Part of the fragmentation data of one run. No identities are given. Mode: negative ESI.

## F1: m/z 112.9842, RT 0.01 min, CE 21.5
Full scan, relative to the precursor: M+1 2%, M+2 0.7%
{68.994;100,112.984;11}

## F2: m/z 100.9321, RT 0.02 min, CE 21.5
{100.932;100,83.929;1,62.997;1}

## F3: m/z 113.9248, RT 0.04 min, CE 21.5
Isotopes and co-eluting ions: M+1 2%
{113.925;100,68.994;14,97.930;12,69.998;10,85.976;2,55.976;2}

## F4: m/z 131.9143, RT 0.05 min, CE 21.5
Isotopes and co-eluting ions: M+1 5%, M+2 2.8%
{115.919;100,99.924;33,100.932;5}

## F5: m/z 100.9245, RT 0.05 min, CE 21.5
{100.924;100,100.932;95,99.924;55,100.894;1,100.958;1,100.902;1,99.957;1,100.966;1}

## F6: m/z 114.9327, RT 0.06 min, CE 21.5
{114.933;100,99.924;58,97.930;9,68.994;3}

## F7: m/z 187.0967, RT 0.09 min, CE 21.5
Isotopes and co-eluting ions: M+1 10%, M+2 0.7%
{187.097;100,125.096;47,113.925;7,98.938;4,97.930;2,126.099;2,99.924;2,142.927;2,169.086;2}

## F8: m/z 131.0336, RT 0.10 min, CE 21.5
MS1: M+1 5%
{99.924;100,113.925;92,87.044;64,131.033;34,85.065;14,65.981;8,114.962;7}

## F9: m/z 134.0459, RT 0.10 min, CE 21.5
{116.919;100,134.046;52,117.917;13,101.932;5}

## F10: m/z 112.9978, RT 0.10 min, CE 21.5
{68.994;100}

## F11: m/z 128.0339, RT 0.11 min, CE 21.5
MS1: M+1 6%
{70.540;100,128.034;99,55.488;16,56.610;14,50.113;13}

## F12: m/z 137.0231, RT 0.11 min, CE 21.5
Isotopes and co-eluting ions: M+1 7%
{137.023;100,93.033;97,93.044;33,66.884;21,67.089;19}

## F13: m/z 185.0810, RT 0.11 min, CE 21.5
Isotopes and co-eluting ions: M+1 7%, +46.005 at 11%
{141.091;100,185.081;51,99.924;38,138.889;17,141.947;13,116.927;12,127.993;12,159.817;12,59.074;11,147.984;11,53.046;9}

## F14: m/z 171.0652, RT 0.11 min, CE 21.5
{127.075;100,171.065;27,136.889;23,134.893;22,69.994;14}

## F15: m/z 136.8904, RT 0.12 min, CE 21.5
{136.890;100,93.033;11,93.045;5,100.924;3,91.123;3,99.924;3,58.068;3}

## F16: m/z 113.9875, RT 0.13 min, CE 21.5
{68.994;100,69.998;94,97.930;62,113.988;17,52.979;7}

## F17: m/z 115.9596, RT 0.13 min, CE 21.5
{99.924;100,115.957;5}

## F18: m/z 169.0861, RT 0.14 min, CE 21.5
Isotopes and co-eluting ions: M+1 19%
{125.096;100,134.893;62,169.086;37,55.902;8}

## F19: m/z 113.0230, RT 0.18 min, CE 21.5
{68.994;100}

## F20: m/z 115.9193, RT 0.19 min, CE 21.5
{115.919;100,99.924;11}

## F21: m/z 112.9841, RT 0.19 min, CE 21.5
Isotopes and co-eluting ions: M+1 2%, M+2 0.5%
{68.994;100,112.984;10}

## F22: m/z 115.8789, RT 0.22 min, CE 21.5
{99.924;100,115.882;5}

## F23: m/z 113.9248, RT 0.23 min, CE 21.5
{113.925;100,69.998;11,68.994;11,97.930;10,96.094;2,66.880;2}

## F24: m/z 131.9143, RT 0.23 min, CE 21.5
{115.919;100,99.924;24,100.932;6}

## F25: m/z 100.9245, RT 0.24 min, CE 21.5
{100.924;100,70.893;5}

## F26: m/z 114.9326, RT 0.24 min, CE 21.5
{114.933;100,99.924;66,71.020;10,97.930;9,68.994;5}

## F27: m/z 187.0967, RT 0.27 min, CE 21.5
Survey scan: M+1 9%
{187.097;100,125.096;44,113.925;28,97.930;12,98.938;11,142.928;10,99.924;6}

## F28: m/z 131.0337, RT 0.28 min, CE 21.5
{113.925;100,99.924;99,87.044;35,131.034;9,85.065;9}

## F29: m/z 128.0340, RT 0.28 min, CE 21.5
{128.034;100,71.198;73,71.202;47,71.192;23,97.417;17}

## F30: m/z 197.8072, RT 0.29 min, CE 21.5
{197.807;100,162.838;26,160.841;8}

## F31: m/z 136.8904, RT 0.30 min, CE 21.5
{136.890;100,93.033;8,93.044;3,99.924;3,52.981;2,64.987;2,76.040;2}

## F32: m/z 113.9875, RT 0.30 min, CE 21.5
{68.994;100,69.998;91,97.930;61,113.988;15,73.090;9,109.027;8}

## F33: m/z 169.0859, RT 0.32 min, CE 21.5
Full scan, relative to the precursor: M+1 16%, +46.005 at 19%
{125.096;100,134.893;49,169.085;26,52.987;9,71.908;8}

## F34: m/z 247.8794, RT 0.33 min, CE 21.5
{212.910;100,134.893;15,118.923;13,105.113;9,58.004;8}

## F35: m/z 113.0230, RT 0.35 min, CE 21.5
{68.994;100}

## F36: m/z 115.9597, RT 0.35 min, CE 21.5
{99.924;100,115.956;5}

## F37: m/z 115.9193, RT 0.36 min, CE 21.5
{115.919;100,99.924;11}

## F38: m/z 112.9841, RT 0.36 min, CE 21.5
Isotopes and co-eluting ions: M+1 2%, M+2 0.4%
{68.994;100,112.984;10}

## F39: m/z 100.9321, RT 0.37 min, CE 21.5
{100.932;100,50.945;1}

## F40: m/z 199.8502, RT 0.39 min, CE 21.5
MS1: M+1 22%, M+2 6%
{199.850;100,99.924;3}

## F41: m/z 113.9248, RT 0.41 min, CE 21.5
{113.925;100,69.998;15,68.994;13,97.930;11,56.995;1}

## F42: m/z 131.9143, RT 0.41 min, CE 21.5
{115.919;100,99.924;19,100.932;5,70.818;4,70.822;3}

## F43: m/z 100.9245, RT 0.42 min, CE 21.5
{100.924;100,70.892;6}

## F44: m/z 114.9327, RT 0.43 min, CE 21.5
{114.933;100,99.924;73,97.930;10,68.994;5}

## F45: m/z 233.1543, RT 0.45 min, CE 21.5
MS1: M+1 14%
{233.154;100,83.049;3,229.825;2,170.008;2}

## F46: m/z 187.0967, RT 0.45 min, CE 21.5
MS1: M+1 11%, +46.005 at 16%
{187.097;100,125.096;50,113.925;32,97.930;12,142.928;10,98.938;9,99.924;8,115.919;4,158.892;4,101.136;3,124.852;3}

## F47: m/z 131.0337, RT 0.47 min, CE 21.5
{113.925;100,99.924;93,87.044;31,131.033;14,85.064;10,116.842;8}

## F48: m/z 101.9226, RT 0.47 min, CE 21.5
{99.924;100,101.923;30}

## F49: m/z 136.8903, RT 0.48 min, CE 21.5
{136.890;100,93.033;8,93.044;3}

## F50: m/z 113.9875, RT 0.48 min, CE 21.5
{69.998;100,68.994;97,97.930;38,113.988;13,58.070;8}

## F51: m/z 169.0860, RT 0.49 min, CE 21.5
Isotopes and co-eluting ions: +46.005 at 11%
{125.096;100,134.893;74,70.887;44,169.086;31,111.852;8}

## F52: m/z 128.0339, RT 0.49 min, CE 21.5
{128.034;100,79.906;10,107.962;10,91.031;10,71.054;9}

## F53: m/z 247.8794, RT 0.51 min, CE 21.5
{70.025;100,212.910;76,134.893;17,118.922;14,77.105;11,187.974;10}

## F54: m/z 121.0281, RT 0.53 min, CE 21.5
{121.028;100,70.316;66,79.505;7,77.516;7,57.674;6}

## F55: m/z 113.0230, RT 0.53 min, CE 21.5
{68.994;100}

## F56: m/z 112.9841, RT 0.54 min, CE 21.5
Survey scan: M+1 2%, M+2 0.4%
{68.994;100,112.984;10}

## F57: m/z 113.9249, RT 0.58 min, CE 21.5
{113.925;100,70.017;18,68.994;15,69.998;15,97.930;10}

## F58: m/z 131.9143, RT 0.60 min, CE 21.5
{115.919;100,99.924;19,100.932;4}

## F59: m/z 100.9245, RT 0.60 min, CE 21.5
{100.924;100,70.893;7,83.929;1,56.891;1}

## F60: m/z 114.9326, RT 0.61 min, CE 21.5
{114.933;100,99.924;72,97.930;11,68.994;5,101.967;3,82.898;2}

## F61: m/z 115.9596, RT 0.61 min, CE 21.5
{99.924;100,115.957;5}

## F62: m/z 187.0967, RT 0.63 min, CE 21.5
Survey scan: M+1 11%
{187.097;100,125.096;43,113.925;12,98.937;8,97.930;5,142.927;4,126.099;3,159.893;3,99.923;3,116.927;2,169.085;2,57.042;2}

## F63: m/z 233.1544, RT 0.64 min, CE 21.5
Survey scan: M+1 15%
{233.154;100,83.049;2}

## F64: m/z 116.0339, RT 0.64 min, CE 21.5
{99.924;100,100.924;5}

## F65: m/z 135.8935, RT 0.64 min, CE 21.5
{135.893;100,71.198;23,99.924;20,71.202;13,71.194;6,73.007;6,102.405;6,69.379;6}

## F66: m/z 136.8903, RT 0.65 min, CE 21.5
{136.890;100,93.033;8,62.902;2}

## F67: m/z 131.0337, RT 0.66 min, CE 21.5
{113.925;100,99.924;78,87.044;38,85.065;12,131.034;9,77.954;8,57.894;8,50.008;8,70.934;7}

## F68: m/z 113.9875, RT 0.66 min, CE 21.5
{68.994;100,69.998;75,97.930;70,113.988;17,108.865;8}

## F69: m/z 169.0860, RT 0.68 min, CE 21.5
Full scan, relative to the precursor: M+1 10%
{125.096;100,134.893;48,169.086;31,132.061;7}

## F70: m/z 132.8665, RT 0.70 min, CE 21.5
{115.919;100,100.932;5}

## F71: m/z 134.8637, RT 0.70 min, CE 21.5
{117.917;100,54.969;18}

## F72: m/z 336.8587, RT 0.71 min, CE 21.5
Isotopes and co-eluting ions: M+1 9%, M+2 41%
{70.255;100,70.259;42,82.321;19,151.119;19,219.434;19,136.470;18,85.589;18,289.917;17,62.588;17,155.403;16,231.598;16,55.552;16,107.024;16,145.785;16}

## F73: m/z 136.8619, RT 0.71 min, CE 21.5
{93.033;100,93.044;66,133.080;46,85.062;43}

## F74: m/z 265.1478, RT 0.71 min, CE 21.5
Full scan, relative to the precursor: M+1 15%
{70.070;100,70.074;87,265.147;46,129.873;18,227.167;17}

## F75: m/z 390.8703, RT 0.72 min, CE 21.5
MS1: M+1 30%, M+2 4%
{122.069;100,285.719;99,169.146;96,218.973;94,78.044;93,107.058;84}

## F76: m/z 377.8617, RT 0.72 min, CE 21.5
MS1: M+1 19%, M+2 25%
{71.199;100,71.202;60,71.193;58,97.264;38,78.350;32,60.400;30,52.627;29}

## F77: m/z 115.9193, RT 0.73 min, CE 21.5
{115.919;100,99.924;11,70.931;2}

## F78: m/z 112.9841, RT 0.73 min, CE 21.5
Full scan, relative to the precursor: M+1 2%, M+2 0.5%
{68.994;100,112.984;11}

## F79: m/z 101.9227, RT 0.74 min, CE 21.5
{99.924;100,101.923;28}

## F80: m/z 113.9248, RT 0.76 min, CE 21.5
{113.925;100,70.011;20,68.994;13,69.998;13,97.930;9,96.879;2,107.004;2}

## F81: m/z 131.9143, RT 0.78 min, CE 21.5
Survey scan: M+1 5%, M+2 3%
{115.919;100,99.924;24,100.932;6}

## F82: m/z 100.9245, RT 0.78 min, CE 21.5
{100.924;100,70.176;10}

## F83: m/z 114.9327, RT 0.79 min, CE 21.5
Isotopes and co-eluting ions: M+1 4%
{114.933;100,99.924;71,97.930;8,68.994;6,71.049;3}

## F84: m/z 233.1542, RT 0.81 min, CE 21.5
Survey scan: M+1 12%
{233.154;100,82.009;2,83.049;2,112.048;2,74.008;2,143.128;2,94.015;2}

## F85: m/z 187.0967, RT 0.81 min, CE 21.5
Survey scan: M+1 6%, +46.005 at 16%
{187.097;100,125.096;53,113.925;36,98.937;11,97.930;9,99.924;8,142.928;8,158.891;5,114.062;4,107.059;4}

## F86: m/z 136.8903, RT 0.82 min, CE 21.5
{136.890;100,99.924;1,93.033;1}

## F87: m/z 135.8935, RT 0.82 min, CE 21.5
{135.893;100,99.924;7}

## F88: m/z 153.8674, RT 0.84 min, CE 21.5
{153.867;100,94.924;19,96.921;9,132.947;2}

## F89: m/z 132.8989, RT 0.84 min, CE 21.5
{115.919;100,132.899;13,100.932;7,116.919;3}

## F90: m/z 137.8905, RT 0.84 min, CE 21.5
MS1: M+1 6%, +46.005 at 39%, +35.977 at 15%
{137.890;100,99.924;3,81.042;2}

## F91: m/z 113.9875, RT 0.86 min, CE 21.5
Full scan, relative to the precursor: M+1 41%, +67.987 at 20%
{68.994;100,69.998;83,97.930;49,113.988;24,71.012;9,85.992;7,84.989;7}

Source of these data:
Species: Solanum lycopersicum
MS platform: Thermo Q Exactive Plus Orbitrap
Method: C30 reversed phase, negative mode
Strain: Moneymaker
Treatment: hypoxia (48 h waterlogging)
Extract: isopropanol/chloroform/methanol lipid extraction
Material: roots
This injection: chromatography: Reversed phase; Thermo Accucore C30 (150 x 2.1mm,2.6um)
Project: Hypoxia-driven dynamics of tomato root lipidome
